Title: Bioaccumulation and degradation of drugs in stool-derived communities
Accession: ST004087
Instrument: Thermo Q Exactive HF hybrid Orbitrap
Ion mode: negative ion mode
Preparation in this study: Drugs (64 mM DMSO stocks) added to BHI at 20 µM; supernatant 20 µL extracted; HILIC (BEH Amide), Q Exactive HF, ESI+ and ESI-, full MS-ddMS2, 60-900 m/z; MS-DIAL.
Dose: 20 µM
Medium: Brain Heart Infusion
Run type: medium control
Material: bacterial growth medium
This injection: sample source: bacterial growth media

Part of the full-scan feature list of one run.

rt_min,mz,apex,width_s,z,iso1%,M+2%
0.34,362.876,6.6e5,1,-,-,-
0.34,144.923,6.5e5,4,-,-,-
0.34,188.933,3.5e5,10,-,-,-
0.34,257.035,6.9e5,2,-,-,-
0.34,487.762,4.3e5,2,-,-,-
0.35,406.677,1.1e6,3,-,-,-
0.35,865.596,4.7e5,2,-,-,-
0.35,867.593,4.6e5,2,-,-,-
0.36,587.383,6.5e5,2,-,-,-
0.36,407.689,6.4e5,2,-,-,-
0.36,504.765,5.9e5,2,-,-,-
0.36,506.762,5.4e5,2,-,-,-
0.36,144.943,3.2e5,9,-,-,-
0.36,217.017,3.2e5,4,-,-,-
0.36,366.865,3.1e5,4,-,-,-
0.36,496.732,3.1e5,2,-,-,-
0.36,472.827,3.1e5,2,-,-,-
0.36,198.912,1.5e6,3,-,-,-
0.36,102.208,1.5e6,2,-,-,-
0.36,102.210,1.1e6,3,-,-,-
0.36,406.796,1.0e6,4,-,-,-
0.36,194.912,9.1e5,2,-,-,-
0.36,406.887,9.1e5,3,-,-,-
0.36,196.909,8.7e5,2,-,-,-
0.36,368.862,7.9e5,2,-,-,-
0.36,101.460,6.9e5,2,-,-,-
0.36,101.960,5.7e5,2,-,-,-
0.36,101.462,4.3e5,3,-,-,-
0.36,370.860,4.3e5,2,-,-,-
0.36,102.707,4.2e5,3,-,-,-
0.36,100.961,3.7e5,2,-,-,-
0.36,100.962,3.7e5,2,-,-,-
0.36,410.983,2.9e5,3,-,-,-
0.36,206.748,2.8e5,3,-,-,-
0.36,102.459,2.7e5,2,-,-,-
0.37,614.762,9.2e5,2,-,-,-
0.37,402.561,7.9e5,2,-,-,-
0.37,409.151,7.1e5,3,-,-,-
0.37,404.542,7.0e5,2,-,-,-
0.37,616.760,5.4e5,2,-,-,-
0.37,101.962,4.8e5,3,-,-,-
0.37,400.581,4.5e5,2,-,-,-
0.38,612.765,5.1e5,2,-,-,-
0.38,258.916,4.6e5,8,-,-,-
0.38,192.928,3.2e5,7,-,-,-
0.38,603.377,2.4e5,2,-,-,-
0.38,567.392,1.4e6,2,1,40,-
0.38,388.845,5.9e5,1,-,-,-
0.38,376.826,5.4e5,1,-,-,-
0.38,239.129,4.6e5,1,-,-,-
0.38,233.154,4.4e5,2,-,-,-
0.38,386.848,3.9e5,1,-,-,-
0.38,386.874,3.8e5,1,-,-,-
0.38,378.823,1.8e5,2,-,-,-
0.39,545.019,6.9e5,2,-,-,-
0.39,387.115,6.7e5,3,-,-,-
0.39,549.014,6.5e5,2,-,-,-
0.39,104.034,5.5e5,8,-,-,-
0.39,173.104,4.2e5,9,-,-,-
0.39,583.386,3.4e5,2,-,-,-
0.40,403.307,1.5e6,2,-,-,-
0.40,365.246,4.5e5,2,-,-,-
0.40,375.276,1.5e6,2,1,19,-
0.40,196.007,3.1e5,2,-,-,-
0.40,186.056,3.1e5,2,-,-,-
0.40,148.043,2.9e5,24,-,-,-
0.40,225.061,2.6e5,10,-,-,-
0.40,128.959,1.8e5,3,-,-,-
0.40,146.923,1.7e5,6,-,-,-
0.41,293.176,1.2e6,2,-,-,-
0.41,228.103,7.6e5,1,-,-,-
0.41,309.171,6.9e5,2,-,-,-
0.41,194.118,6.6e5,1,-,-,-
0.42,204.066,1.5e6,1,-,-,-
0.42,172.040,1.3e6,2,-,-,-
0.42,164.035,1.2e6,2,-,-,-
0.42,180.066,9.9e5,2,-,-,-
0.42,214.087,7.0e5,2,-,-,-
0.42,223.020,6.9e5,2,-,-,-
0.42,367.232,6.3e5,2,-,-,-
0.42,313.177,6.2e5,2,-,-,-
0.42,184.134,6.0e5,1,-,-,-
0.42,172.080,6.0e5,1,-,-,-
0.42,198.150,6.0e5,2,-,-,-
0.42,135.044,5.8e5,1,-,-,-
0.42,241.010,5.7e5,2,-,-,-
0.42,276.124,5.5e5,1,-,-,-
0.42,255.026,4.2e5,2,-,-,-
0.42,166.087,4.1e5,2,-,-,-
0.42,109.029,4.0e5,2,-,-,-
0.42,273.017,3.6e5,3,-,-,-
0.42,341.208,3.1e5,2,-,-,-
0.42,262.145,3.0e5,2,-,-,-
0.42,260.097,3.0e5,2,-,-,-
0.42,483.103,2.8e5,2,-,-,-
0.42,259.001,2.6e5,3,-,-,-
0.42,199.108,2.6e5,5,-,-,-
0.42,237.035,2.5e5,2,-,-,-
0.42,283.021,2.2e5,2,-,-,-
0.42,262.109,2.1e5,2,-,-,-
